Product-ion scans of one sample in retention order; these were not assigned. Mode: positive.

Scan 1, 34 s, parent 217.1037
ions = {106.050: 12, 107.060: 10, 112.114: 13, 116.054: 10, 117.071: 12, 121.038: 10, 125.072: 12, 130.012: 13, 141.002: 10, 158.920: 12, 172.951: 10, 184.073: 10, 186.934: 10, 217.104: 100}

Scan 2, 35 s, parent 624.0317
ions = {477.987: 5, 540.004: 11, 622.029: 100}

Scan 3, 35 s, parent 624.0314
ions = {477.987: 5, 540.004: 11, 622.029: 100}

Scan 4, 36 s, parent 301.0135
ions = {107.058: 10, 108.067: 30, 169.064: 10, 170.068: 5, 184.073: 6, 185.081: 53, 186.089: 100, 187.092: 14, 204.031: 16, 206.029: 8, 219.042: 14, 221.058: 52, 222.060: 7, 223.055: 19}

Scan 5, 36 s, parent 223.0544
ions = {99.971: 8, 103.053: 15, 107.060: 39, 108.068: 63, 120.078: 13, 130.061: 8, 159.077: 10, 169.059: 11, 185.082: 100, 186.088: 95, 186.116: 10, 187.091: 13, 221.056: 26, 223.053: 16}

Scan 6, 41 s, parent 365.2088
ions = {117.069: 19, 129.100: 76, 130.085: 37, 141.100: 27, 147.111: 22, 152.056: 29, 155.115: 16, 157.095: 28, 169.097: 23, 185.090: 26, 185.161: 37, 262.136: 100, 284.120: 25, 333.177: 33}

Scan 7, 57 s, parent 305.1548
ions = {107.056: 7, 121.101: 11, 159.110: 9, 179.000: 8, 181.094: 11, 186.086: 13, 189.076: 8, 197.128: 8, 221.041: 14, 224.098: 8, 226.188: 8, 268.155: 8, 287.009: 9, 305.155: 100}

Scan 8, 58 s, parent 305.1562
ions = {97.995: 7, 112.040: 10, 115.003: 8, 136.080: 8, 159.025: 8, 164.119: 8, 183.108: 8, 185.080: 8, 190.067: 7, 197.130: 8, 210.927: 9, 229.158: 8, 289.074: 8, 305.156: 100}

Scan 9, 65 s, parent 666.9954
ions = {112.046: 4, 125.071: 5, 136.062: 4, 156.066: 5, 184.056: 6, 252.145: 4, 382.897: 4, 415.972: 5, 416.956: 7, 475.993: 6, 540.002: 12, 601.930: 4, 622.026: 100, 623.026: 19}

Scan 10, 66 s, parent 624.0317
ions = {477.988: 5, 540.005: 13, 558.015: 5, 622.029: 100}

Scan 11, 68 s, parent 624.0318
ions = {477.988: 5, 540.004: 11, 558.014: 4, 622.029: 100}

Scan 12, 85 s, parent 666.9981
ions = {393.974: 4, 540.005: 11, 602.017: 5, 622.025: 100, 623.032: 15}

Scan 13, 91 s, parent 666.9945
ions = {540.006: 11, 558.026: 5, 602.015: 5, 622.026: 100, 623.029: 16}

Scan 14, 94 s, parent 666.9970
ions = {477.989: 9, 540.005: 12, 558.009: 4, 602.017: 6, 622.027: 100, 623.025: 17}

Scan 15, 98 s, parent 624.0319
ions = {477.988: 5, 540.004: 12, 622.029: 100}

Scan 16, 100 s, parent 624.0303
ions = {477.987: 5, 540.004: 12, 558.014: 4, 622.028: 100}

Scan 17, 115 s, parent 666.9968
ions = {152.054: 4, 395.971: 4, 540.010: 15, 558.006: 5, 622.026: 100, 623.027: 19}

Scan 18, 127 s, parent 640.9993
ions = {136.080: 12, 169.134: 12, 313.193: 11, 327.779: 11, 339.111: 13, 351.958: 11, 386.074: 11, 455.981: 16, 538.006: 12, 541.993: 15, 602.019: 100, 603.029: 17, 619.963: 15, 622.028: 21}

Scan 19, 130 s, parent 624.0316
ions = {477.988: 5, 540.005: 11, 558.014: 4, 622.029: 100}

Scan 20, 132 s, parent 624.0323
ions = {477.987: 4, 540.005: 11, 622.029: 100}

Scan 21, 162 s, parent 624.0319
ions = {477.988: 5, 540.004: 12, 558.015: 4, 622.029: 100}

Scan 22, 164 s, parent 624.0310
ions = {477.987: 5, 540.004: 11, 622.029: 100}

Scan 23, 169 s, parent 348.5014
ions = {113.070: 91, 120.078: 89, 147.110: 90, 150.093: 100, 151.098: 84, 173.058: 84, 181.128: 90, 186.114: 85, 192.106: 93, 196.074: 85, 201.119: 89, 244.140: 88, 272.183: 86, 294.162: 95}

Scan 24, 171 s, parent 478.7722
ions = {110.072: 16, 115.085: 30, 129.102: 28, 130.100: 14, 182.084: 19, 198.121: 23, 217.117: 97, 226.117: 100, 228.134: 15, 228.173: 14, 297.153: 21, 325.183: 29, 326.185: 18, 453.273: 16}

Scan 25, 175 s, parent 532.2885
ions = {110.071: 13, 129.100: 25, 152.056: 13, 157.128: 13, 158.093: 14, 173.126: 28, 175.118: 31, 209.133: 11, 229.127: 42, 230.108: 11, 246.154: 13, 342.210: 13, 387.176: 11, 532.287: 100}

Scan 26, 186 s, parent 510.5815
ions = {110.071: 62, 116.070: 22, 129.105: 23, 136.076: 100, 173.092: 23, 175.116: 34, 192.073: 24, 227.101: 35, 243.132: 20, 266.122: 36, 270.122: 28, 365.197: 21, 417.249: 21, 488.281: 31}

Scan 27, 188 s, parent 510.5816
ions = {102.053: 28, 110.071: 100, 129.100: 34, 136.075: 91, 175.119: 48, 181.107: 20, 201.086: 28, 209.101: 20, 269.124: 29, 304.160: 26, 366.200: 23, 400.215: 27, 436.224: 24, 488.280: 44}

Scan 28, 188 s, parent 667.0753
ions = {110.072: 17, 129.102: 51, 130.103: 19, 148.060: 24, 173.127: 20, 216.097: 11, 244.110: 12, 253.088: 14, 261.143: 12, 368.119: 11, 564.805: 10, 622.024: 100, 623.036: 11, 628.258: 10}

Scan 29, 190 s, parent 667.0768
ions = {110.069: 15, 129.102: 26, 130.051: 7, 130.103: 7, 148.061: 17, 173.126: 14, 183.119: 7, 201.121: 6, 228.131: 7, 244.087: 12, 253.092: 9, 540.007: 17, 622.024: 100, 623.028: 15}

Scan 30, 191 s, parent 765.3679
ions = {110.070: 36, 175.120: 44, 181.109: 29, 209.102: 33, 249.131: 26, 337.193: 46, 365.192: 41, 408.236: 27, 436.225: 26, 651.807: 52, 677.954: 35, 695.964: 34, 739.963: 32, 765.365: 100}

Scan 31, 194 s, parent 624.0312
ions = {477.987: 4, 540.005: 11, 622.029: 100}

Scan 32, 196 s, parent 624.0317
ions = {477.987: 5, 540.005: 13, 558.016: 4, 622.029: 100}

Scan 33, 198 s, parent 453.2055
ions = {110.072: 19, 120.079: 19, 129.102: 24, 139.087: 19, 159.088: 18, 183.114: 23, 195.109: 17, 215.139: 15, 226.155: 19, 228.163: 17, 286.129: 15, 327.202: 21, 331.216: 20, 453.207: 100}

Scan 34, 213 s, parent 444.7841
ions = {108.043: 18, 110.071: 30, 120.079: 20, 129.102: 100, 136.074: 24, 156.010: 20, 156.109: 16, 175.117: 27, 183.147: 38, 197.127: 20, 211.146: 20, 217.082: 25, 237.124: 26, 256.163: 20}

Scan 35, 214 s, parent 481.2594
ions = {108.045: 8, 110.071: 8, 115.084: 10, 129.102: 14, 136.075: 11, 171.074: 6, 171.108: 7, 201.123: 13, 257.152: 7, 261.160: 9, 372.168: 7, 378.988: 6, 392.266: 6, 481.259: 100}

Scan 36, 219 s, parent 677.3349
ions = {110.068: 21, 115.087: 18, 129.100: 24, 130.063: 11, 136.081: 11, 159.091: 100, 170.059: 14, 175.121: 15, 186.121: 12, 187.086: 16, 248.113: 10, 287.130: 13, 439.732: 11, 677.327: 17}

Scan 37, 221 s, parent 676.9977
ions = {110.070: 26, 129.100: 23, 130.063: 20, 132.079: 38, 159.092: 100, 175.121: 19, 186.123: 20, 187.085: 21, 209.103: 29, 226.154: 17, 488.281: 16, 522.307: 16, 561.273: 16, 629.969: 16}

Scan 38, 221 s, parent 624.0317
ions = {477.988: 5, 540.005: 11, 622.028: 100}

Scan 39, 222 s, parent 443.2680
ions = {129.101: 100, 130.087: 22, 140.069: 50, 143.117: 56, 171.111: 30, 173.128: 24, 184.109: 36, 185.091: 31, 194.091: 21, 212.101: 24, 228.134: 28, 262.139: 40, 382.207: 28, 432.244: 27}

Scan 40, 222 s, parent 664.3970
ions = {129.101: 20, 136.070: 15, 183.111: 14, 212.100: 14, 230.116: 14, 286.161: 15, 294.147: 13, 345.854: 13, 383.193: 12, 413.198: 12, 560.342: 13, 611.812: 13, 622.024: 100, 623.036: 23}

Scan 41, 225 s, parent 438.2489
ions = {110.071: 100, 129.100: 83, 136.077: 25, 157.098: 26, 171.149: 83, 181.107: 27, 186.084: 60, 199.145: 29, 209.103: 41, 228.133: 38, 257.124: 25, 266.160: 45, 293.143: 28, 310.173: 29}

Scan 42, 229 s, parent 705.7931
ions = {120.079: 21, 129.102: 100, 187.071: 21, 187.144: 12, 207.112: 17, 209.092: 12, 213.085: 20, 215.138: 12, 226.118: 33, 230.148: 12, 240.131: 18, 244.128: 30, 530.187: 15, 569.254: 21}

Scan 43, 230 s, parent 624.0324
ions = {477.989: 4, 540.004: 12, 622.029: 100}

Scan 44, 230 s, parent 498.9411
ions = {110.072: 30, 120.081: 29, 129.102: 38, 132.101: 58, 136.076: 26, 166.059: 37, 209.135: 33, 220.106: 26, 223.158: 30, 227.103: 25, 237.134: 100, 240.133: 32, 251.149: 31, 350.218: 29}

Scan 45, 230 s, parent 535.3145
ions = {120.079: 39, 129.102: 67, 159.073: 30, 171.112: 65, 198.122: 51, 199.106: 68, 226.117: 100, 228.170: 50, 325.186: 60, 326.181: 33, 330.198: 60, 412.214: 35, 429.241: 31, 453.278: 39}

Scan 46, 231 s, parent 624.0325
ions = {477.987: 4, 540.005: 12, 622.029: 100}

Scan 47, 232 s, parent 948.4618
ions = {138.053: 13, 143.123: 18, 227.068: 58, 245.075: 34, 286.101: 20, 288.120: 21, 289.118: 14, 298.100: 14, 301.151: 25, 316.113: 100, 317.116: 32, 387.150: 66, 388.153: 27, 486.220: 17}

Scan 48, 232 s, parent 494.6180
ions = {102.051: 34, 103.051: 37, 110.068: 35, 120.080: 100, 129.099: 54, 143.117: 46, 147.076: 35, 175.117: 66, 199.108: 76, 281.112: 38, 284.123: 31, 334.187: 28, 423.214: 31, 484.799: 30}

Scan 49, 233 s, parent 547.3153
ions = {110.072: 21, 129.101: 57, 171.114: 35, 175.117: 42, 198.124: 29, 215.136: 24, 226.118: 100, 229.119: 32, 245.124: 38, 262.149: 19, 325.183: 66, 361.220: 19, 453.281: 30, 490.260: 46}

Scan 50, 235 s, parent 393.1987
ions = {110.071: 100, 120.080: 73, 129.100: 18, 162.100: 23, 166.061: 22, 200.103: 20, 201.121: 17, 207.119: 23, 212.122: 20, 235.114: 24, 257.139: 18, 282.118: 36, 302.153: 17, 311.167: 16}

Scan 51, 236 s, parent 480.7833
ions = {110.072: 12, 120.080: 100, 129.102: 27, 158.090: 29, 165.101: 25, 175.118: 13, 187.110: 12, 226.080: 13, 274.185: 22, 299.174: 16, 300.168: 14, 382.208: 12, 387.264: 15, 398.253: 14}

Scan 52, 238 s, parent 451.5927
ions = {103.051: 19, 120.080: 100, 129.101: 21, 130.086: 12, 136.075: 19, 147.112: 19, 155.079: 11, 158.093: 13, 165.101: 26, 186.090: 21, 239.148: 15, 242.082: 12, 252.099: 17, 297.120: 12}

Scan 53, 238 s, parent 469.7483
ions = {110.070: 86, 120.080: 67, 136.072: 31, 141.103: 32, 159.091: 29, 169.097: 45, 176.102: 28, 183.111: 40, 183.147: 29, 209.101: 33, 243.130: 34, 262.131: 40, 280.140: 100, 393.219: 44}

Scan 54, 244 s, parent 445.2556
ions = {104.052: 35, 110.071: 100, 127.086: 28, 129.102: 89, 130.085: 44, 143.080: 100, 155.081: 26, 185.091: 58, 191.083: 28, 213.085: 34, 223.151: 37, 227.155: 27, 251.151: 26, 330.130: 21}

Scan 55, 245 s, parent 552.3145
ions = {113.067: 31, 129.101: 32, 155.082: 24, 171.110: 39, 201.123: 66, 213.085: 28, 213.122: 38, 230.116: 29, 241.117: 100, 340.183: 58, 361.218: 28, 409.204: 30, 490.260: 50, 500.269: 29}

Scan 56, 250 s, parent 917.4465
ions = {120.080: 21, 166.060: 29, 168.066: 20, 235.119: 22, 237.122: 61, 238.126: 23, 265.117: 57, 357.209: 22, 711.863: 53, 712.361: 28, 712.856: 39, 713.367: 25, 785.391: 19, 917.447: 100}

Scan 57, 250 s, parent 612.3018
ions = {110.070: 37, 120.080: 23, 129.102: 10, 130.084: 12, 136.075: 27, 147.113: 12, 166.059: 11, 183.147: 15, 192.100: 11, 211.144: 19, 235.117: 31, 237.122: 100, 238.125: 18, 265.117: 25}

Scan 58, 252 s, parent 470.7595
ions = {120.080: 100, 129.101: 15, 130.085: 14, 147.110: 16, 171.111: 12, 181.096: 10, 199.105: 12, 207.110: 10, 230.149: 10, 233.164: 28, 248.158: 20, 359.190: 9, 446.261: 27, 447.260: 9}

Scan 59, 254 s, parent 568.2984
ions = {110.068: 24, 120.080: 51, 129.100: 42, 136.075: 100, 169.132: 25, 183.145: 26, 197.093: 26, 201.121: 27, 219.079: 28, 226.151: 41, 227.100: 29, 244.123: 25, 365.184: 29, 367.189: 25}

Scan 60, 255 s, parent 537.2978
ions = {110.071: 34, 117.071: 23, 120.079: 36, 129.102: 100, 130.067: 22, 143.116: 23, 155.083: 28, 169.094: 28, 187.068: 40, 209.093: 23, 226.116: 36, 240.133: 23, 344.233: 23, 413.165: 28}

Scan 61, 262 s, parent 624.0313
ions = {540.004: 11, 622.029: 100}

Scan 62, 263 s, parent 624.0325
ions = {477.988: 5, 540.005: 13, 558.014: 5, 622.029: 100}

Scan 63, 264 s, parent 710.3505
ions = {110.071: 21, 120.079: 21, 129.066: 22, 129.101: 100, 132.122: 25, 148.061: 29, 223.104: 24, 226.121: 28, 242.147: 37, 245.125: 29, 246.133: 25, 249.108: 55, 343.159: 22, 586.209: 21}

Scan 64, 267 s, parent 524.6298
ions = {110.068: 14, 120.080: 100, 129.102: 15, 159.112: 41, 175.116: 20, 185.164: 16, 187.106: 22, 189.088: 15, 201.122: 20, 233.163: 49, 240.134: 23, 256.130: 14, 261.158: 19, 270.145: 14}

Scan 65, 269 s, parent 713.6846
ions = {110.074: 25, 120.079: 89, 129.103: 58, 201.120: 32, 205.098: 25, 207.111: 47, 213.087: 31, 226.154: 44, 235.103: 30, 249.121: 100, 284.124: 38, 320.123: 43, 407.156: 30, 471.326: 27}

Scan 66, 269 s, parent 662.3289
ions = {110.071: 27, 120.080: 40, 129.103: 100, 136.076: 42, 166.087: 33, 185.167: 67, 186.166: 36, 237.129: 30, 242.147: 54, 248.159: 29, 254.162: 28, 346.161: 28, 602.016: 65, 622.033: 53}

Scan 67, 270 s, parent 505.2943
ions = {110.070: 65, 116.068: 23, 120.079: 100, 127.084: 24, 129.101: 68, 155.081: 63, 169.097: 28, 175.118: 38, 183.149: 27, 226.116: 71, 228.168: 31, 280.140: 24, 417.241: 27, 456.219: 29}

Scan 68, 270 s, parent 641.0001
ions = {120.077: 18, 129.104: 28, 169.099: 26, 177.067: 24, 181.098: 22, 201.117: 40, 202.124: 23, 220.125: 19, 226.158: 20, 237.125: 21, 311.142: 20, 504.253: 21, 602.021: 100, 637.969: 22}

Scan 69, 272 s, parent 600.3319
ions = {110.070: 28, 120.079: 61, 129.101: 100, 130.084: 21, 147.111: 14, 159.092: 16, 171.113: 35, 183.145: 17, 185.169: 21, 191.115: 15, 209.106: 19, 213.087: 22, 223.156: 25, 270.183: 21}

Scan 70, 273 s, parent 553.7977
ions = {110.069: 77, 120.080: 88, 121.085: 26, 129.102: 49, 173.126: 45, 201.121: 25, 209.141: 27, 217.133: 100, 226.157: 25, 233.162: 33, 244.166: 49, 245.130: 33, 246.126: 26, 251.150: 30}

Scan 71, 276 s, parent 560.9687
ions = {110.071: 26, 118.064: 26, 129.100: 50, 146.059: 54, 159.090: 25, 166.060: 18, 188.069: 100, 189.072: 22, 205.095: 23, 209.139: 18, 220.107: 24, 223.148: 20, 237.135: 46, 251.150: 26}

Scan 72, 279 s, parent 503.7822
ions = {127.085: 60, 129.102: 100, 143.118: 63, 158.092: 32, 169.133: 71, 189.087: 30, 197.126: 60, 200.137: 27, 215.136: 40, 217.081: 34, 230.155: 47, 304.156: 27, 311.168: 29, 498.294: 25}

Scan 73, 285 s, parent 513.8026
ions = {129.102: 42, 132.087: 40, 133.085: 100, 177.113: 28, 181.105: 36, 195.084: 37, 206.060: 29, 207.080: 27, 235.054: 30, 252.120: 29, 265.157: 30, 286.134: 35, 354.914: 26, 445.756: 27}

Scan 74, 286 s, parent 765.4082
ions = {110.068: 25, 115.084: 31, 120.077: 27, 127.090: 30, 129.101: 100, 187.106: 28, 209.095: 26, 237.133: 45, 239.111: 28, 279.163: 27, 286.097: 26, 356.142: 25, 408.167: 26, 451.260: 25}

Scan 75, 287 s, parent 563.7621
ions = {110.072: 34, 120.082: 36, 136.075: 47, 192.100: 33, 207.124: 20, 235.118: 42, 237.121: 100, 265.116: 18, 285.138: 20, 382.188: 21, 400.158: 18, 401.158: 17, 426.260: 16, 497.207: 17}

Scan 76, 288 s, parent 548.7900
ions = {110.071: 39, 112.086: 22, 120.080: 71, 129.067: 25, 129.101: 100, 166.058: 22, 169.132: 24, 185.089: 24, 188.071: 37, 199.100: 21, 201.119: 30, 237.135: 22, 240.128: 23, 255.131: 24}

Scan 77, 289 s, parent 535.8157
ions = {120.080: 75, 127.083: 27, 129.107: 50, 133.084: 67, 134.089: 42, 144.075: 54, 146.094: 35, 173.127: 30, 177.111: 100, 188.098: 41, 213.085: 46, 221.136: 31, 251.121: 57, 314.857: 28}

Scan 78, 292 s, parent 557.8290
ions = {102.066: 24, 124.080: 22, 129.101: 21, 133.083: 100, 143.080: 21, 143.118: 17, 144.077: 59, 166.090: 45, 173.125: 16, 175.094: 16, 177.112: 41, 201.125: 16, 226.157: 18, 331.218: 14}

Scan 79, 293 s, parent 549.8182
ions = {102.068: 28, 110.070: 35, 113.071: 22, 124.080: 21, 129.102: 100, 133.086: 52, 136.075: 32, 144.077: 49, 166.090: 38, 166.127: 24, 177.112: 45, 185.128: 22, 194.134: 22, 221.137: 35}

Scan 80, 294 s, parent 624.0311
ions = {477.988: 5, 540.005: 13, 622.029: 100}

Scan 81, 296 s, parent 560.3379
ions = {102.067: 37, 110.071: 26, 120.080: 17, 124.081: 18, 129.100: 25, 133.086: 100, 134.087: 25, 146.093: 21, 155.097: 16, 177.115: 49, 199.178: 15, 201.120: 28, 227.169: 15, 313.196: 14}

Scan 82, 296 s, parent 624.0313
ions = {477.987: 5, 540.005: 11, 558.015: 4, 622.029: 100}

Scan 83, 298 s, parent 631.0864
ions = {110.070: 54, 129.101: 96, 155.082: 58, 159.089: 58, 166.062: 45, 167.088: 37, 186.122: 55, 199.107: 40, 209.140: 51, 220.110: 39, 229.117: 72, 237.134: 100, 329.142: 42, 350.216: 56}

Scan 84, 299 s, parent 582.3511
ions = {102.067: 28, 120.079: 29, 124.080: 18, 129.102: 26, 131.073: 21, 133.085: 100, 134.091: 16, 143.121: 18, 146.095: 21, 155.100: 22, 177.111: 91, 195.092: 21, 299.142: 14, 558.016: 14}

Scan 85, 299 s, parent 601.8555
ions = {102.066: 14, 110.071: 24, 129.101: 17, 133.085: 100, 144.076: 61, 155.096: 16, 166.091: 23, 177.111: 83, 178.118: 19, 210.119: 14, 221.134: 29, 351.213: 12, 375.194: 12, 579.319: 18}

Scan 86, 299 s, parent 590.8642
ions = {102.067: 17, 124.083: 10, 133.086: 100, 155.098: 20, 159.087: 12, 166.088: 23, 175.095: 10, 177.110: 48, 199.125: 11, 210.118: 12, 221.141: 11, 243.123: 10, 265.165: 17, 435.218: 10}

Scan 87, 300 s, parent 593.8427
ions = {102.068: 36, 120.081: 28, 124.080: 37, 129.100: 25, 133.087: 100, 144.075: 63, 150.057: 24, 166.090: 28, 173.126: 35, 177.111: 66, 221.136: 40, 229.113: 32, 239.146: 23, 245.072: 30}

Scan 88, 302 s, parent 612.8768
ions = {102.066: 20, 116.072: 13, 124.078: 11, 129.101: 11, 133.085: 100, 134.090: 10, 136.073: 15, 144.074: 10, 155.099: 15, 175.094: 11, 177.111: 48, 201.120: 11, 221.137: 15, 237.121: 10}

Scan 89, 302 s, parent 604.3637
ions = {102.068: 26, 124.080: 54, 129.102: 18, 131.070: 15, 133.085: 100, 146.093: 20, 155.079: 16, 155.099: 39, 166.092: 17, 168.108: 14, 177.113: 44, 187.072: 16, 213.088: 15, 221.145: 13}

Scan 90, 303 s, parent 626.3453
ions = {120.080: 6, 129.102: 6, 133.084: 11, 144.075: 10, 177.110: 8, 393.967: 6, 395.971: 5, 478.991: 8, 541.005: 13, 542.009: 7, 622.024: 5, 623.029: 100, 624.032: 36, 626.346: 50}

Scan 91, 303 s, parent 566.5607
ions = {104.051: 25, 110.071: 49, 120.079: 35, 129.101: 100, 143.118: 33, 171.111: 49, 183.074: 39, 183.150: 32, 233.163: 25, 235.121: 37, 240.094: 27, 258.108: 28, 260.087: 62, 402.284: 28}

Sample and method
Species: Homo sapiens
MS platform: maXis
Preparation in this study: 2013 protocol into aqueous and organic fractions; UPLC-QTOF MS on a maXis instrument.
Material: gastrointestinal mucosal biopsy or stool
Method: aqueous extract, maXis
Data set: Human dataset
